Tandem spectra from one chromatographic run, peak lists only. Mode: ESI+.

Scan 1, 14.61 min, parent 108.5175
s 40-100%:
87.004 96.010 98.015
m 10-40%:
95.016 95.033
w 0-10%:
78.001 86.006 86.941 94.011 99.003 99.949 104.039 105.970

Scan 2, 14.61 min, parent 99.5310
s 40-100%:
87.005 88.004 96.009 97.010
m 10-40%:
97.029 98.007
w 0-10%:
74.928 78.001 78.993 79.017 88.024 88.982 92.999 97.074

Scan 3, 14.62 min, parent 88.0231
s 40-100%:
85.008 86.013

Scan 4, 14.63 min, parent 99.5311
s 40-100%:
87.004 96.009 97.009
m 10-40%:
88.004 88.023 90.946 97.028 98.006
w 0-10%:
79.016 92.950

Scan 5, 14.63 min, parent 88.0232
s 40-100%:
79.017 86.007 86.028

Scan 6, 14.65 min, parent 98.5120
s 40-100%:
87.004 96.009
m 10-40%:
97.009
w 0-10%:
77.998 88.005 88.024 90.945 95.010

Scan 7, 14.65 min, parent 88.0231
s 40-100%:
77.998
m 10-40%:
86.004

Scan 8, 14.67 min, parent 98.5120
s 40-100%:
87.004 96.009
w 0-10%:
77.998 90.946 97.009

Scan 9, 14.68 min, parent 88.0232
s 40-100%:
82.997 86.007
m 10-40%:
74.932 78.000 88.026

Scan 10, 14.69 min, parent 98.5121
s 40-100%:
87.004 96.009
w 0-10%:
88.023 90.949

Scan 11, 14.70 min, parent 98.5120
s 40-100%:
87.004 96.009
m 10-40%:
90.948
w 0-10%:
86.007 97.011

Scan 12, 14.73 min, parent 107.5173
s 40-100%:
86.006
m 10-40%:
98.015 104.016
w 0-10%:
87.004

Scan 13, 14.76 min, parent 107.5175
s 40-100%:
86.006 95.011
m 10-40%:
95.032 97.013 97.949 98.950
w 0-10%:
87.004 89.882 90.948 98.013 99.012

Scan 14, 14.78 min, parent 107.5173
s 40-100%:
86.008 95.012
m 10-40%:
78.996 87.003 89.906 97.952 99.001

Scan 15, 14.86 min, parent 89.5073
s 40-100%:
87.004
m 10-40%:
77.999
w 0-10%:
86.007

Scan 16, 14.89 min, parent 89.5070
s 40-100%:
87.004
w 0-10%:
78.000 86.006

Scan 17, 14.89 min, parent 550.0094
s 40-100%:
133.970 526.994
m 10-40%:
115.958 151.981 202.962 525.988 527.497 527.996
w 0-10%:
117.967 319.932 431.916 450.815 485.250 527.224

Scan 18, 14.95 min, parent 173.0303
s 40-100%:
150.013
m 10-40%:
90.905 122.019 132.003 148.974 149.022 149.942 149.988 151.988 158.009 161.038 170.043
w 0-10%:
141.954 159.034

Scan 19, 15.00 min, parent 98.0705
s 40-100%:
87.004 96.009
m 10-40%:
86.008 89.001 90.946 95.972
w 0-10%:
79.001 81.938 88.026

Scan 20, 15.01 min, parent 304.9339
s 40-100%:
263.907 281.910
m 10-40%:
183.862 224.890 226.896 227.886 245.907 255.922 264.274 278.963 286.901 298.874
w 0-10%:
188.926 241.891

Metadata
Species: Citrus sinensis
Instrument: maXis 4G
Preparation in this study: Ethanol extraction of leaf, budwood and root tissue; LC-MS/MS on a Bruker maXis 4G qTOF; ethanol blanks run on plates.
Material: Leaf
Disease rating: 2.5
Setting: orchard grove
Extract: ethanol
Genotype: rootstock Sour Orange
Strain: Parson Brown scion
Health: Survivor
Dataset: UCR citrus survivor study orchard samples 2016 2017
